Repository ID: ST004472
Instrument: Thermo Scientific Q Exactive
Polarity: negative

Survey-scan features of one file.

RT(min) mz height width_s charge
11.87 73.029 4.0e5 8 -
11.87 134.047 3.6e5 2 -
11.87 139.043 2.8e5 12 -
11.88 135.030 4.8e5 6 -
11.88 182.971 1.6e5 24 -
11.88 185.155 8.1e5 8 -
11.88 89.024 6.4e5 5 -
11.88 92.062 3.0e5 5 -
11.88 245.219 2.7e5 10 -
11.88 124.991 2.3e5 26 -
11.88 118.081 1.3e5 12 -
11.88 153.058 1.2e5 11 -
11.89 72.993 3.3e5 37 -
11.89 140.035 2.5e5 5 -
11.89 290.088 1.9e5 9 -
11.90 117.999 1.1e5 10 -
11.91 73.020 3.9e5 11 -
11.91 448.212 1.2e5 10 -
11.91 100.030 5.9e5 11 -
11.91 316.170 1.3e5 38 -
11.92 148.051 4.5e5 6 -
11.93 92.063 2.9e5 4 -
11.93 247.949 1.2e5 15 -
11.93 134.047 3.6e5 4 -
11.94 166.997 1.2e5 4 -
11.95 89.024 6.1e5 2 -
11.95 146.966 2.2e5 24 -
11.97 220.945 4.9e5 4 -
11.97 244.972 2.5e5 7 -
11.97 116.972 2.3e5 14 -
11.97 129.019 2.0e5 29 -
11.97 133.014 1.3e5 52 -
11.98 74.003 1.8e5 19 -
11.98 118.000 1.3e5 22 -
11.98 100.030 6.3e5 3 -
11.98 73.020 3.9e5 7 -
11.98 92.006 3.2e5 2 -
11.99 259.076 1.1e5 28 -
12.00 148.051 5.0e5 7 -
12.01 91.031 8.6e5 22 -
12.01 74.999 5.7e5 3 -
12.01 259.129 4.4e5 14 -
12.01 134.047 3.8e5 3 -
12.01 220.951 3.3e5 4 -
12.01 244.978 1.6e5 5 -
12.01 160.842 1.2e5 11 -
12.01 312.988 1.1e5 7 -
12.01 87.027 3.0e5 3 -
12.03 131.044 5.6e5 12 -
12.03 73.029 4.5e5 4 -
12.03 87.027 3.3e5 3 -
12.05 94.980 6.2e5 5 -
12.06 185.155 9.1e5 11 -
12.06 134.047 3.5e5 2 -
12.06 225.054 3.1e5 39 -
12.06 128.071 2.7e5 19 -
12.07 89.024 6.1e5 4 -
12.07 184.998 3.8e5 3 -
12.07 73.029 3.8e5 2 -
12.07 248.198 1.4e5 30 -
12.08 92.062 3.3e5 9 -
12.08 333.043 1.2e5 7 -
12.09 73.020 4.4e5 3 -
12.09 105.989 4.0e5 4 -
12.10 350.109 5.5e5 16 -
12.10 148.051 5.4e5 7 -
12.10 143.023 2.5e5 44 -
12.10 165.019 2.0e5 9 -
12.11 221.159 6.5e5 15 -
12.11 245.219 3.3e5 8 -
12.11 247.032 2.5e5 6 -
12.11 187.097 2.4e5 7 -
12.12 220.950 4.9e5 2 -
12.12 89.024 6.4e5 3 -
12.12 267.079 2.5e5 44 -
12.12 225.026 1.4e5 9 -
12.13 73.029 4.0e5 4 -
12.13 94.038 1.8e5 43 -
12.13 135.045 2.4e5 156 -
12.13 247.946 1.4e5 22 -
12.13 123.004 1.4e5 5 -
12.14 74.003 2.0e5 8 -
12.14 73.020 5.5e5 7 -
12.15 100.030 7.7e5 11 -
12.15 222.942 2.2e5 25 -
12.16 152.986 3.7e5 9 -
12.16 222.945 1.8e5 12 -
12.16 327.087 1.6e5 40 -
12.17 74.999 6.8e5 3 -
12.17 134.047 3.8e5 6 -
12.17 222.057 1.7e5 41 -
12.17 122.045 7.1e5 26 -
12.17 76.039 2.6e5 7 -
12.18 185.159 5.9e5 5 -
12.19 92.063 3.8e5 14 -
12.19 74.044 2.1e5 27 -
12.19 148.051 5.5e5 3 -
12.19 73.029 4.2e5 4 -
12.20 118.083 1.6e5 9 -
12.20 123.005 1.5e5 16 -
12.20 105.072 1.4e5 13 -
12.20 135.030 6.9e5 23 -
12.20 89.024 6.9e5 5 -
12.20 239.077 2.8e5 41 -
12.21 183.069 8.8e5 44 -
12.21 219.046 2.9e5 41 -
12.21 362.102 2.0e5 10 -
12.21 120.056 1.9e5 36 -
12.21 197.058 1.7e5 29 -
12.21 199.064 1.6e5 34 -
12.21 137.027 1.2e5 47 -
12.21 116.035 1.1e5 16 -
12.22 211.072 1.2e5 4 -
12.22 100.030 7.8e5 3 -
12.22 122.045 6.5e5 3 -
12.22 243.090 1.8e5 32 -
12.22 248.194 1.4e5 15 -
12.22 91.058 1.1e5 12 -
12.23 74.999 6.7e5 5 -
12.23 165.040 6.0e5 26 1
12.23 327.100 5.0e5 42 -
12.23 200.067 4.0e5 33 -
12.23 218.042 3.7e5 43 -
12.23 147.029 1.8e5 52 -
12.23 104.062 1.3e5 40 -
12.23 197.040 1.3e5 28 -
12.23 309.131 1.2e5 26 -
12.23 370.156 9.6e5 38 -
12.23 247.101 6.5e5 42 -
12.23 73.029 3.9e5 2 -
12.23 196.054 2.3e5 31 -
12.23 217.029 1.5e5 39 -
12.24 117.038 8.2e5 34 -
12.24 94.980 6.5e5 15 -
12.24 73.020 5.6e5 2 -
12.24 431.180 1.9e5 23 -
12.24 231.081 5.3e5 41 1
12.24 181.063 1.4e5 26 -
12.25 131.044 6.5e5 23 -
12.25 77.015 1.7e5 29 -
12.25 156.027 1.3e5 42 -
12.25 153.058 1.8e5 29 -
12.26 198.061 7.1e5 36 -
12.27 221.157 6.6e5 12 -
12.27 73.020 5.0e5 3 -
12.27 117.033 1.8e5 28 -
12.27 169.070 1.4e5 40 -
12.27 167.135 1.3e5 22 -
12.28 182.066 5.8e5 43 -
12.28 232.077 1.3e5 31 -
12.28 100.030 7.9e5 6 -
12.28 104.034 6.0e5 41 -
12.28 223.158 2.0e5 14 -
12.29 87.027 3.7e5 24 -
12.29 242.087 2.0e5 42 -
12.29 247.945 1.2e5 11 -
12.29 148.051 5.7e5 16 -
12.29 220.945 5.2e5 12 -
12.29 244.971 3.0e5 12 -
12.29 103.022 2.5e5 38 -
12.29 223.155 2.2e5 17 -
12.29 186.080 2.1e5 32 -
12.30 179.056 6.8e5 42 -
12.30 185.159 6.5e5 4 -
12.30 135.048 2.4e5 40 -
12.30 134.047 3.9e5 13 -
12.30 105.002 1.4e5 14 -
12.31 219.037 1.5e5 34 -
12.31 92.006 3.9e5 16 -
12.31 74.003 2.3e5 20 -
12.31 102.046 1.7e5 36 -
12.31 118.000 1.7e5 29 -
12.31 110.045 1.3e5 21 -
12.32 122.045 6.0e5 3 -
12.32 145.069 4.1e5 5 -
12.32 183.060 2.5e5 41 -
12.32 414.164 2.3e5 22 -
12.32 113.024 1.4e5 54 -
12.32 123.091 1.4e5 10 -
12.32 100.992 1.1e5 12 -
12.33 152.046 1.6e5 30 -
12.34 74.999 6.0e5 3 -
12.34 73.020 5.2e5 6 -
12.34 228.081 4.3e5 32 -
12.34 331.097 3.5e5 11 -
12.34 245.222 3.0e5 18 -
12.34 87.009 2.4e5 75 -
12.35 100.030 7.6e5 2 -
12.35 73.029 5.2e5 7 -
12.35 353.079 4.1e5 12 -
12.35 117.019 2.8e5 12 -
12.35 99.008 2.7e5 16 -
12.35 292.080 1.6e5 10 -
12.35 167.133 1.2e5 5 -
12.35 220.028 2.7e5 10 -
12.35 565.228 2.2e5 38 -
12.36 148.024 1.4e5 4 -
12.36 220.951 3.5e5 4 -
12.37 89.024 6.4e5 3 -
12.37 166.996 4.8e5 13 -
